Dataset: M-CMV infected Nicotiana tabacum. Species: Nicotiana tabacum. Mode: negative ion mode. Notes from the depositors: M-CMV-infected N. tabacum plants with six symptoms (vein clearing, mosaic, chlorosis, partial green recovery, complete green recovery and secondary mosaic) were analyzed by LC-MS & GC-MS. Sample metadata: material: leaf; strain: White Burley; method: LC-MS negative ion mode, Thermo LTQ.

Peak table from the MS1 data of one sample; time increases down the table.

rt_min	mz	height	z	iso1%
2.96	600.1	3.4e3	1	39
2.96	330.1	1.2e3	-	-
2.96	361.4	8.0e2	-	-
2.96	445.4	8.0e2	-	-
2.96	258.2	7.8e2	-	-
2.96	504.3	7.2e2	-	-
2.96	272.1	5.8e2	-	-
2.96	922.8	5.3e2	-	-
2.96	724.3	1.6e3	1	27
2.96	464.2	1.4e3	-	-
2.97	593.3	3.0e3	1	34
2.97	414.4	2.1e3	-	-
2.97	357.3	1.9e3	1	40
2.97	366.3	7.7e2	-	-
2.97	463.4	6.3e2	-	-
2.97	677.1	5.7e2	-	-
2.97	377.1	5.6e2	-	-
2.97	750.6	5.4e2	-	-
2.98	521.4	8.5e2	-	-
2.98	192.1	5.9e2	-	-
2.99	293.2	3.3e3	-	-
2.99	519.1	1.7e3	1	45
2.99	427.1	1.2e3	-	-
2.99	744.2	7.7e2	1	51
2.99	428.4	6.6e2	-	-
2.99	745.9	5.7e2	-	-
3.00	719.3	6.1e2	-	-
3.00	589.2	5.1e2	-	-
3.01	250.3	3.4e3	-	-
3.01	331.1	2.7e3	-	-
3.01	381.2	5.5e2	-	-
3.01	278.5	5.3e2	-	-
3.01	554.4	5.2e2	-	-
3.01	449.2	2.7e3	1	32
3.01	481.3	1.9e3	-	-
3.01	160.3	1.4e3	-	-
3.02	224.2	9.9e2	-	-
3.02	411.3	6.2e2	-	-
3.02	666.5	5.5e2	-	-
3.03	477.3	2.1e3	1	40
3.03	341.1	9.1e2	-	-
3.03	156.2	7.6e2	-	-
3.03	375.3	6.9e2	-	-
3.03	738.4	6.8e2	-	-
3.04	193.0	2.4e3	-	-
3.04	330.3	1.0e3	-	-
3.04	411.0	9.9e2	-	-
3.04	372.4	8.9e2	-	-
3.04	265.0	6.7e2	-	-
3.04	339.1	5.5e2	-	-
3.05	192.3	1.2e3	-	-
3.05	366.3	9.6e2	-	-
3.05	400.4	5.6e2	-	-
3.05	404.3	5.5e2	-	-
3.06	236.6	1.8e3	-	-
3.06	188.3	1.2e3	-	-
3.06	206.4	1.3e3	-	-
3.06	320.4	8.8e2	-	-
3.06	680.5	7.1e2	-	-
3.06	358.3	6.4e2	-	-
3.06	293.0	5.3e2	-	-
3.06	369.2	5.2e2	-	-
3.07	485.4	2.7e3	1	36
3.07	643.1	9.9e2	1	52
3.07	248.2	7.4e2	-	-
3.07	670.2	6.9e2	-	-
3.07	328.6	5.1e2	-	-
3.08	684.3	1.4e3	1	51
3.08	317.3	1.3e3	-	-
3.08	263.1	1.1e3	-	-
3.08	551.3	9.6e2	1	36
3.08	615.4	8.5e2	1	54
3.08	362.2	8.4e2	-	-
3.08	273.0	6.9e2	-	-
3.08	384.4	6.8e2	-	-
3.09	421.2	2.2e3	-	-
3.09	448.2	1.9e3	-	-
3.09	350.5	9.0e2	1	35
3.09	407.3	6.6e2	-	-
3.09	707.6	5.2e2	-	-
3.10	445.3	1.4e3	1	21
3.10	415.3	1.3e3	1	40
3.10	417.3	1.3e3	-	-
3.10	724.3	1.1e3	1	54
3.10	478.1	8.6e2	-	-
3.10	365.1	8.3e2	-	-
3.10	341.3	7.3e2	-	-
3.10	726.5	5.3e2	-	-
3.11	272.7	7.6e2	-	-
3.11	645.1	9.6e2	1	53
3.11	542.4	9.0e2	-	-
3.11	435.2	8.9e2	-	-
3.11	224.3	6.1e2	-	-
3.12	383.2	7.8e2	-	-
3.12	332.3	7.2e2	-	-
3.12	501.4	6.3e2	-	-
3.13	853.4	5.7e2	-	-
3.14	225.1	4.1e3	-	-
3.14	207.0	4.0e3	-	-
3.14	430.3	2.5e3	-	-
3.14	214.2	2.2e3	-	-
3.14	869.4	1.9e3	1	46
3.14	261.2	1.8e3	1	19
3.14	450.1	1.3e3	1	45
3.14	552.9	1.1e3	-	-
3.14	423.2	8.1e2	-	-
3.15	643.2	1.3e3	-	-
3.15	566.8	9.6e2	-	-
3.15	824.5	6.4e2	-	-
3.15	580.4	5.1e2	-	-
3.16	300.2	2.9e3	-	-
3.16	330.2	1.5e3	-	-
3.16	361.2	1.1e3	-	-
3.16	458.4	1.1e3	-	-
3.16	359.2	9.5e2	-	-
3.16	176.2	6.7e2	-	-
3.16	760.2	6.4e2	-	-
3.16	371.3	1.4e3	-	-
3.16	305.2	1.3e3	-	-
3.16	425.2	9.9e2	1	42
3.16	632.1	9.8e2	-	-
3.16	393.3	8.8e2	-	-
3.16	325.3	8.5e2	-	-
3.16	673.4	7.5e2	-	-
3.16	302.1	7.0e2	-	-
3.16	233.1	6.9e2	-	-
3.16	335.2	6.0e2	-	-
3.17	507.1	4.5e3	1	46
3.17	287.8	4.2e3	-	-
3.17	998.9	3.5e3	-	-
3.17	754.1	3.3e3	1	33
3.17	327.2	3.3e3	-	-
3.17	277.9	2.7e3	-	-
3.17	111.2	2.7e3	-	-
3.17	329.1	2.3e3	-	-
3.17	996.8	2.2e3	-	-
3.17	305.0	1.9e3	-	-
3.17	289.1	1.6e3	-	-
3.17	429.2	1.4e3	-	-
3.17	491.1	1.3e3	-	-
3.17	428.3	1.3e3	-	-
3.17	684.4	1.3e3	-	-
3.17	316.1	1.2e3	-	-
3.17	750.1	1.1e3	1	74
3.17	515.2	8.3e2	-	-
3.17	525.0	8.2e2	-	-
3.17	472.5	8.1e2	-	-
3.17	422.1	7.6e2	-	-
3.17	544.5	7.0e2	-	-
3.17	526.1	6.4e2	-	-
3.18	326.0	4.4e3	-	-
3.18	511.1	3.9e3	1	25
3.18	289.9	3.5e3	1	22
3.18	280.0	2.8e3	-	-
3.18	752.1	2.8e3	-	-
3.18	770.1	2.8e3	1	36
3.18	766.0	2.4e3	-	-
3.18	521.2	1.9e3	1	30
3.18	764.2	1.7e3	-	-
3.18	771.9	1.7e3	1	45
3.18	756.1	1.6e3	1	43
3.18	777.2	1.6e3	-	-
3.18	716.3	1.3e3	-	-
3.18	773.9	1.3e3	-	-
3.18	527.0	1.3e3	1	41
3.18	775.9	1.2e3	-	-
3.18	303.7	1.0e3	-	-
3.18	624.5	1.0e3	-	-
3.18	418.3	7.6e2	-	-
3.18	306.1	7.1e2	-	-
3.18	586.3	6.9e2	-	-
3.18	427.3	5.5e2	-	-
3.18	628.2	5.4e2	-	-
3.19	254.5	2.0e3	-	-
3.19	625.2	1.2e3	-	-
3.19	307.1	1.2e3	-	-
3.19	914.6	9.6e2	-	-
3.19	226.2	3.7e3	-	-
3.19	443.3	2.3e3	-	-
3.19	456.9	2.2e3	-	-
3.19	543.2	1.6e3	-	-
3.19	228.2	1.3e3	-	-
3.19	658.1	1.3e3	1	24
3.19	474.3	1.0e3	1	38
3.19	343.5	9.3e2	-	-
3.19	221.1	8.0e2	-	-
3.19	350.2	7.2e2	-	-
3.19	465.3	5.8e2	-	-
3.19	672.5	5.7e2	-	-
3.19	410.2	5.6e2	-	-
3.19	669.7	5.4e2	-	-
3.20	357.3	1.7e3	-	-
3.20	389.2	1.0e3	-	-
3.20	600.3	6.4e2	-	-
3.20	334.2	5.3e2	-	-
3.20	726.4	5.3e2	-	-
3.20	570.4	5.2e2	-	-
3.21	90.2	2.0e3	-	-
3.21	414.3	7.7e2	-	-
3.21	405.2	7.0e2	-	-
